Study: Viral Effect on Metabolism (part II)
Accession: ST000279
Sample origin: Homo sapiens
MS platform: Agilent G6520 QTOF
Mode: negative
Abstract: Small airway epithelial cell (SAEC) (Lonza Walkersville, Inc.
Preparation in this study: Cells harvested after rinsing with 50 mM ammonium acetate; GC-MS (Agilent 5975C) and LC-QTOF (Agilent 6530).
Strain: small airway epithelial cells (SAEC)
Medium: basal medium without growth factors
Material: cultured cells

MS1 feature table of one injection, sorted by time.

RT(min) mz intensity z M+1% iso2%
4.78 528.166 1.5e3 - - -
4.80 743.172 3.9e3 - - -
4.81 727.188 3.4e3 1 32 -
4.81 499.134 1.3e3 - - -
4.81 194.055 1.3e3 - - -
4.81 854.256 1.3e3 - - -
4.81 513.134 1.1e3 - - -
4.83 909.294 3.2e3 1 38 -
4.83 1149.689 1.8e3 1 87 -
4.83 512.142 1.7e3 - - -
4.85 471.170 2.0e3 - - -
4.85 539.141 1.8e3 - - -
4.85 387.113 1.5e3 - - -
4.85 173.118 1.4e3 - - -
4.85 439.076 1.3e3 - - -
4.85 925.269 1.2e3 1 54 -
4.86 115.066 3.0e3 - - -
4.86 583.155 1.8e3 1 36 -
4.86 910.295 1.7e3 - - -
4.86 287.101 1.4e3 - - -
4.86 1123.673 1.3e3 1 67 -
4.86 128.035 1.1e3 - - -
4.88 340.136 1.2e3 - - -
4.88 352.854 1.2e3 - - -
4.88 603.155 1.1e3 - - -
4.88 528.159 1.1e3 - - -
4.90 1169.711 1.3e3 - - -
4.91 430.159 2.6e3 - - -
4.91 415.041 1.5e3 - - -
4.91 376.139 1.3e3 - - -
4.91 424.114 1.1e3 - - -
4.93 142.065 1.4e3 - - -
4.93 605.147 1.2e3 - - -
4.93 439.078 1.2e3 - - -
4.95 201.037 2.5e3 - - -
4.95 241.039 2.2e3 - - -
4.95 171.009 2.0e3 - - -
4.96 182.047 1.3e3 - - -
4.98 115.060 3.4e3 - - -
4.98 275.107 1.4e3 - - -
4.98 589.167 1.2e3 - - -
5.00 1167.700 2.4e3 1 62 -
5.00 381.084 1.7e3 - - -
5.00 142.066 1.7e3 - - -
5.01 345.094 1.3e3 - - -
5.01 183.017 1.2e3 - - -
5.01 182.043 1.2e3 - - -
5.01 397.139 1.1e3 - - -
5.03 415.153 3.3e3 1 38 -
5.03 316.116 2.8e3 - - -
5.03 374.128 1.5e3 - - -
5.05 429.165 2.4e3 - - -
5.06 241.040 3.0e3 - - -
5.06 444.972 1.8e3 - - -
5.06 844.601 1.6e3 - - -
5.06 347.008 1.2e3 - - -
5.06 226.070 1.2e3 - - -
5.08 261.052 2.7e3 - - -
5.08 263.044 2.5e3 - - -
5.08 130.060 2.2e3 - - -
5.08 623.319 2.0e3 - - -
5.08 248.051 1.7e3 - - -
5.10 171.007 2.4e3 - - -
5.10 242.079 1.8e3 - - -
5.10 311.168 1.4e3 - - -
5.10 433.294 1.2e3 - - -
5.11 115.055 2.8e3 - - -
5.11 841.579 2.4e3 - - -
5.11 337.234 2.2e3 - - -
5.11 165.021 1.5e3 - - -
5.11 269.247 1.4e3 - - -
5.11 447.271 1.1e3 - - -
5.11 347.012 1.1e3 - - -
5.13 429.165 2.3e3 - - -
5.13 344.982 1.4e3 - - -
5.13 149.046 1.3e3 - - -
5.15 838.557 4.0e3 - - -
5.15 351.093 1.5e3 - - -
5.15 291.100 1.4e3 - - -
5.15 205.083 1.2e3 - - -
5.16 345.089 2.1e3 - - -
5.16 594.963 1.7e3 - - -
5.16 571.285 1.6e3 - - -
5.18 286.102 2.8e3 - - -
5.18 263.047 2.0e3 - - -
5.20 171.102 2.5e3 - - -
5.20 839.563 1.9e3 - - -
5.20 598.306 1.9e3 - - -
5.20 844.946 1.7e3 - - -
5.20 433.289 1.3e3 - - -
5.20 159.101 1.2e3 - - -
5.21 285.046 3.3e3 - - -
5.21 836.542 2.9e3 1 55 -
5.21 255.026 1.5e3 - - -
5.21 234.049 1.4e3 - - -
5.21 388.132 1.4e3 - - -
5.21 276.048 1.2e3 - - -
5.21 132.999 1.2e3 - - -
5.23 816.571 3.4e3 1 43 -
5.23 360.115 1.9e3 - - -
5.23 694.956 1.8e3 - - -
5.25 293.097 1.4e3 - - -
5.26 834.526 2.2e3 1 59 -
5.26 248.047 1.9e3 - - -
5.26 494.968 1.8e3 - - -
5.28 380.975 2.0e3 - - -
5.28 262.072 1.4e3 - - -
5.28 414.252 1.1e3 - - -
5.30 339.033 3.0e3 - - -
5.30 127.051 1.7e3 - - -
5.30 194.057 1.6e3 - - -
5.30 341.030 1.5e3 - - -
5.30 480.969 1.4e3 - - -
5.31 644.958 1.8e3 - - -
5.31 307.011 1.4e3 - - -
5.31 304.066 1.2e3 - - -
5.33 325.022 2.7e3 1 23 -
5.33 253.019 2.4e3 - - -
5.33 394.975 1.8e3 - - -
5.35 261.055 2.3e3 - - -
5.36 774.554 1.7e3 1 44 -
5.40 809.512 2.2e3 - - -
5.40 772.545 1.5e3 1 47 -
5.40 530.966 1.3e3 - - -
5.40 220.063 1.1e3 - - -
5.40 183.011 1.1e3 - - -
5.41 279.081 1.8e3 - - -
5.43 571.288 1.7e3 1 33 -
5.43 826.500 1.6e3 1 59 28
5.43 279.085 1.5e3 - - -
5.45 430.973 1.8e3 - - -
5.45 233.002 1.8e3 - - -
5.45 744.952 1.7e3 - - -
5.45 327.014 1.4e3 - - -
5.45 343.104 1.4e3 - - -
5.45 261.126 1.1e3 - - -
5.48 437.107 1.1e3 - - -
5.50 824.487 1.5e3 - - -
5.51 747.534 1.7e3 - - -
5.53 265.148 2.0e3 - - -
5.53 263.045 1.7e3 - - -
5.55 287.099 1.1e3 - - -
5.56 798.471 1.6e3 - - -
5.60 744.516 2.1e3 - - -
5.60 763.523 2.0e3 - - -
5.61 271.084 3.1e3 - - -
5.61 233.001 1.7e3 - - -
5.61 569.273 1.3e3 - - -
5.61 279.082 1.2e3 - - -
5.63 115.041 3.5e3 - - -
5.63 280.984 3.2e3 - - -
5.63 433.293 1.4e3 - - -
5.65 342.111 1.3e3 - - -
5.68 781.480 1.4e3 - - -
5.68 194.986 1.4e3 - - -
5.68 366.053 1.2e3 - - -
5.70 756.477 1.6e3 1 52 -
5.70 344.981 1.4e3 - - -
5.71 230.987 4.0e3 - - -
5.73 157.085 1.3e3 - - -
5.75 225.081 2.4e3 - - -
5.75 192.069 1.2e3 - - -
5.76 780.478 2.2e3 - - -
5.76 802.556 1.4e3 1 51 -
5.78 136.033 2.3e3 - - -
5.78 137.026 1.9e3 - - -
5.78 248.053 1.4e3 - - -
5.80 352.035 1.5e3 - - -
5.86 372.109 1.4e3 - - -
5.86 730.464 1.3e3 - - -
5.86 262.072 1.2e3 - - -
5.88 289.066 1.8e3 - - -
5.88 754.463 1.3e3 - - -
5.90 734.491 2.8e3 1 32 -
5.90 800.539 1.3e3 - - -
5.90 287.099 1.3e3 - - -
5.93 233.002 1.6e3 - - -
5.93 265.031 1.4e3 - - -
5.93 379.085 1.3e3 - - -
5.93 265.145 1.1e3 - - -
5.93 269.052 1.1e3 - - -
5.95 157.013 3.4e3 - - -
5.95 183.007 1.5e3 - - -
5.95 755.462 1.1e3 - - -
5.98 244.986 1.3e3 - - -
6.01 263.043 2.0e3 - - -
6.03 480.969 1.4e3 - - -
6.03 173.958 1.2e3 - - -
6.05 174.059 2.0e3 - - -
6.05 352.038 1.4e3 - - -
6.05 341.022 1.1e3 - - -
6.06 215.036 1.4e3 - - -
6.10 307.013 1.3e3 - - -
6.10 234.046 1.2e3 - - -
6.11 311.167 1.2e3 - - -
6.13 330.983 2.1e3 - - -
6.13 188.939 1.5e3 - - -
6.13 774.524 1.1e3 1 51 -
6.16 194.055 1.2e3 - - -
6.20 230.991 2.6e3 - - -
6.20 255.027 2.0e3 - - -
6.20 232.924 1.3e3 - - -
6.20 379.083 1.2e3 - - -
6.20 276.049 1.1e3 - - -
6.21 233.002 2.0e3 - - -
6.23 138.941 1.7e3 - - -
6.25 203.080 1.1e3 - - -
6.26 341.027 1.4e3 - - -
6.26 386.817 1.1e3 - - -
6.30 98.952 1.2e3 - - -
6.30 132.997 1.2e3 - - -
6.31 230.988 3.4e3 - - -
6.31 269.058 1.2e3 - - -
6.31 210.918 1.1e3 - - -
6.33 794.949 2.1e3 - - -
6.33 248.050 1.8e3 - - -
6.35 257.046 1.8e3 - - -
6.35 262.074 1.5e3 - - -
6.35 165.032 1.2e3 - - -
6.36 204.913 1.5e3 - - -
6.36 503.161 1.2e3 - - -
6.38 894.945 1.6e3 - - -
6.40 115.075 2.7e3 - - -
6.40 194.939 1.8e3 - - -
6.40 220.064 1.5e3 - - -
6.41 116.963 2.9e3 - - -
6.41 341.022 1.3e3 - - -
6.41 347.010 1.3e3 - - -
6.43 117.066 1.3e3 - - -
6.43 267.223 1.3e3 - - -
6.45 327.018 2.0e3 - - -
6.45 265.147 1.9e3 - - -
6.45 325.184 1.5e3 - - -
6.45 250.035 1.2e3 - - -
6.45 388.133 1.1e3 - - -
6.46 130.992 2.8e3 - - -
6.46 122.968 2.0e3 - - -
6.46 465.103 1.2e3 1 44 -
6.48 269.056 1.4e3 - - -
6.48 157.016 1.2e3 - - -
6.50 305.034 2.4e3 - - -
6.51 248.048 2.2e3 - - -
6.51 265.027 1.6e3 - - -
6.51 117.062 1.5e3 - - -
6.51 347.011 1.3e3 - - -
6.53 215.036 1.6e3 - - -
6.55 190.053 1.6e3 - - -
6.55 119.135 1.3e3 - - -
6.55 365.110 1.1e3 - - -
6.56 275.105 1.8e3 - - -
6.56 158.082 1.6e3 - - -
6.56 176.982 1.5e3 - - -
6.56 430.977 1.4e3 - - -
6.56 433.291 1.3e3 - - -
6.58 291.100 1.2e3 - - -
6.58 173.958 1.1e3 - - -
6.60 325.024 3.6e3 - - -
6.60 253.020 2.6e3 - - -
6.61 253.074 3.5e3 1 19 -
6.61 344.988 1.2e3 - - -
6.61 134.973 1.1e3 - - -
6.63 262.072 1.4e3 - - -
6.63 352.856 1.1e3 - - -
6.65 232.924 1.1e3 - - -
6.66 230.990 3.0e3 - - -
6.68 285.045 3.4e3 - - -
6.68 202.051 3.0e3 - - -
6.68 303.050 1.7e3 - - -
6.70 261.057 2.2e3 - - -
6.70 220.064 1.7e3 - - -
6.70 181.069 1.6e3 - - -
6.71 307.015 1.3e3 - - -
6.71 202.106 1.1e3 - - -
6.71 267.225 1.1e3 - - -
6.73 180.991 2.8e3 - - -
6.73 607.381 1.1e3 - - -
6.75 140.033 1.2e3 - - -
6.75 165.030 1.2e3 - - -
6.76 345.088 2.4e3 - - -
6.76 135.971 1.2e3 - - -
6.78 263.045 2.2e3 - - -
6.78 365.264 1.5e3 - - -
6.78 132.936 1.4e3 - - -
6.80 265.031 1.4e3 - - -
6.80 287.100 1.3e3 - - -
6.81 289.061 2.5e3 - - -
6.81 276.048 1.4e3 - - -
6.83 274.053 3.3e3 - - -
6.83 330.120 2.2e3 - - -
6.85 316.076 1.2e3 - - -
6.85 388.815 1.2e3 - - -
6.86 194.056 1.4e3 - - -
6.86 223.015 1.3e3 - - -
6.86 344.104 1.2e3 - - -
6.86 388.129 1.2e3 - - -
6.86 273.011 1.1e3 - - -
6.88 165.024 1.1e3 - - -
6.90 435.120 3.2e3 - - -
6.90 413.139 2.0e3 - - -
6.90 291.103 1.3e3 - - -
6.93 263.038 1.9e3 - - -
6.93 375.121 1.6e3 - - -
6.95 190.054 2.6e3 - - -
6.95 248.045 1.1e3 - - -
6.98 394.976 2.0e3 - - -
6.98 223.013 1.6e3 - - -
7.00 348.119 1.3e3 - - -
7.00 265.026 1.2e3 - - -
7.03 359.068 2.2e3 - - -
7.05 171.136 2.9e3 - - -
7.05 413.135 1.8e3 - - -
7.05 487.177 1.5e3 - - -
7.06 205.049 1.5e3 - - -
7.11 129.088 1.5e3 - - -
7.19 665.188 3.3e3 - - -
7.19 237.089 1.2e3 - - -
7.21 330.094 3.8e3 - - -
7.21 649.214 3.3e3 - - -
7.21 513.109 1.6e3 - - -
7.21 389.035 1.2e3 - - -
7.23 117.059 2.1e3 - - -
7.23 146.174 1.3e3 - - -
7.24 387.044 1.7e3 1 22 -
7.24 426.154 1.5e3 - - -
7.24 833.239 1.3e3 - - -
7.24 539.121 1.2e3 - - -
7.26 367.042 1.1e3 - - -
7.28 291.129 2.0e3 - - -
7.31 315.117 2.4e3 - - -
7.31 394.229 1.3e3 - - -
7.33 480.969 1.2e3 - - -
7.34 331.087 2.7e3 - - -
7.34 319.026 2.1e3 - - -
7.34 681.161 1.1e3 - - -
7.36 265.145 1.3e3 - - -
7.38 344.980 1.5e3 - - -
7.38 223.014 1.5e3 - - -
7.38 455.181 1.5e3 - - -
7.38 194.989 1.2e3 - - -
7.38 498.221 1.1e3 - - -
7.39 225.079 2.4e3 - - -
7.41 242.076 1.6e3 - - -
7.48 211.067 2.5e3 - - -
7.48 345.088 1.1e3 - - -
7.49 384.143 2.7e3 - - -
7.49 359.129 1.4e3 - - -
7.49 391.092 1.1e3 - - -
7.51 129.087 1.3e3 - - -
7.53 449.127 1.6e3 - - -
7.54 358.134 3.2e3 - - -
7.54 117.058 1.8e3 - - -
7.58 291.121 1.3e3 - - -
7.58 192.068 1.1e3 - - -
7.59 124.996 3.0e3 - - -
7.59 311.169 1.3e3 - - -
7.61 230.986 3.7e3 - - -
7.63 194.987 1.3e3 - - -
7.63 426.155 1.2e3 - - -
7.64 344.098 1.5e3 - - -
7.64 275.106 1.3e3 - - -
7.66 394.973 1.8e3 - - -
7.66 319.028 1.6e3 - - -
7.66 644.959 1.5e3 - - -
7.69 144.995 1.4e3 - - -
7.69 480.968 1.3e3 - - -
7.69 228.160 1.1e3 - - -
7.71 242.076 1.9e3 - - -
7.71 375.119 1.8e3 - - -
7.71 380.973 1.7e3 - - -
7.71 455.178 1.5e3 - - -
7.71 817.266 1.1e3 - - -
7.73 430.976 1.7e3 - - -
7.73 344.983 1.2e3 - - -
7.76 650.219 1.1e3 - - -
7.78 74.025 2.1e3 - - -
7.78 311.169 1.1e3 - - -
7.78 359.124 1.1e3 - - -
7.79 482.166 2.6e3 - - -
7.79 267.077 1.6e3 - - -
7.79 158.082 1.1e3 - - -
7.81 519.119 2.0e3 - - -
7.83 503.146 2.6e3 - - -
7.83 134.047 1.8e3 - - -
7.84 330.098 2.2e3 - - -
7.86 336.095 1.2e3 - - -
7.86 541.119 1.2e3 - - -
7.88 555.094 1.8e3 - - -
7.89 251.072 2.0e3 - - -
7.91 119.135 1.4e3 - - -
7.91 393.052 1.3e3 - - -
7.93 330.980 2.8e3 - - -
7.94 387.046 4.0e3 - - -
7.94 389.040 1.5e3 - - -
7.96 127.154 1.2e3 - - -
7.98 539.121 2.5e3 1 27 -
7.98 262.977 1.7e3 - - -
7.99 218.994 3.8e3 - - -
8.03 267.073 1.3e3 - - -
8.03 447.004 1.2e3 - - -
8.03 276.050 1.1e3 - - -
